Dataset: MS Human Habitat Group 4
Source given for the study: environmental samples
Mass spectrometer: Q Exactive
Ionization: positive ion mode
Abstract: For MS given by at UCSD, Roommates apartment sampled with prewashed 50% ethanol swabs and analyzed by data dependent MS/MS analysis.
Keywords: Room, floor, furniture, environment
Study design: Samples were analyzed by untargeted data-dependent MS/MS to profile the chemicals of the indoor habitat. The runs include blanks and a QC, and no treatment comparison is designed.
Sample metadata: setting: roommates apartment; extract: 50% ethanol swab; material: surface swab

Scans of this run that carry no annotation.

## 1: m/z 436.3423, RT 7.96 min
strong (>30%): 149.023
medium (5-30%): 248.904 266.915 167.036 414.785 103.951 330.182 404.330 271.179 125.035 275.763

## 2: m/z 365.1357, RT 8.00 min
strong (>30%): 90.977 365.134
medium (5-30%): 220.937 343.886 320.296 206.982 248.904 224.940

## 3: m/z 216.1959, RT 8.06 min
strong (>30%): 194.943
medium (5-30%): 199.172 216.199 193.950 212.956 155.145 192.950 95.087 81.071 157.027 151.939
weak (<5%): 84.961 85.102 198.187 113.965 210.924 176.974 200.175

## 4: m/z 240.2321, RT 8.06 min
strong (>30%): 240.231 194.944 217.959 195.126
medium (5-30%): 89.060 208.887 231.899 236.881 133.087 216.894 155.976 95.086 181.052 211.914
weak (<5%): 178.952 234.905 84.960 200.202

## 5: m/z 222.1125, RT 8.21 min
strong (>30%): 155.974 200.972 200.020 177.956 159.969 222.116 113.964 141.958 156.982
medium (5-30%): 119.049 178.125 131.974 174.993 165.057 198.021 137.966 159.948 163.041

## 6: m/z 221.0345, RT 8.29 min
strong (>30%): 198.018 200.016
medium (5-30%): 90.977 119.049 178.122 154.031 163.041
weak (<5%): 91.055 221.037 199.024 84.961 89.061 174.987 135.045

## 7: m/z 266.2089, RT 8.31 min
strong (>30%): 244.886 216.890 266.209
medium (5-30%): 234.901 86.061 237.912 243.893 200.020 242.892 215.898 81.071 89.061 209.120 99.045
weak (<5%): 220.908 84.961 245.049 188.897

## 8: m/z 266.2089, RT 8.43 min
strong (>30%): 244.886 266.208 216.890 234.901
medium (5-30%): 86.061 200.019 95.087 242.891 237.912 89.060 215.897 167.108 214.897 99.045 249.149 243.892
weak (<5%): 209.120 245.050

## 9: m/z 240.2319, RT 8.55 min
strong (>30%): 240.236 194.943 217.959 195.123 89.060
medium (5-30%): 133.087 109.102 99.045 193.950 95.087 218.962 107.050 195.945 181.051 178.952 84.961 107.086 234.905

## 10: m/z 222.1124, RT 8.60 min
strong (>30%): 200.975 200.017 155.977 222.116 177.956
medium (5-30%): 178.125 156.982 113.965 159.971 119.049 141.958 163.041 165.057 174.996 137.966 93.071 156.029 91.055

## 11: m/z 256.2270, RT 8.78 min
strong (>30%): 140.068 256.227
medium (5-30%): 95.086 109.103 183.176 234.955 85.102 212.203 83.086 200.202
weak (<5%): 81.071 232.928 97.102 141.073 250.941 84.961 200.921 75.065

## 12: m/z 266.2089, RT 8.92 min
strong (>30%): 244.886 216.891
medium (5-30%): 234.905 86.061 95.086 200.019 243.892 81.071 248.902 237.909 97.102 167.109 220.908 84.961 131.031 226.748 121.102 99.045
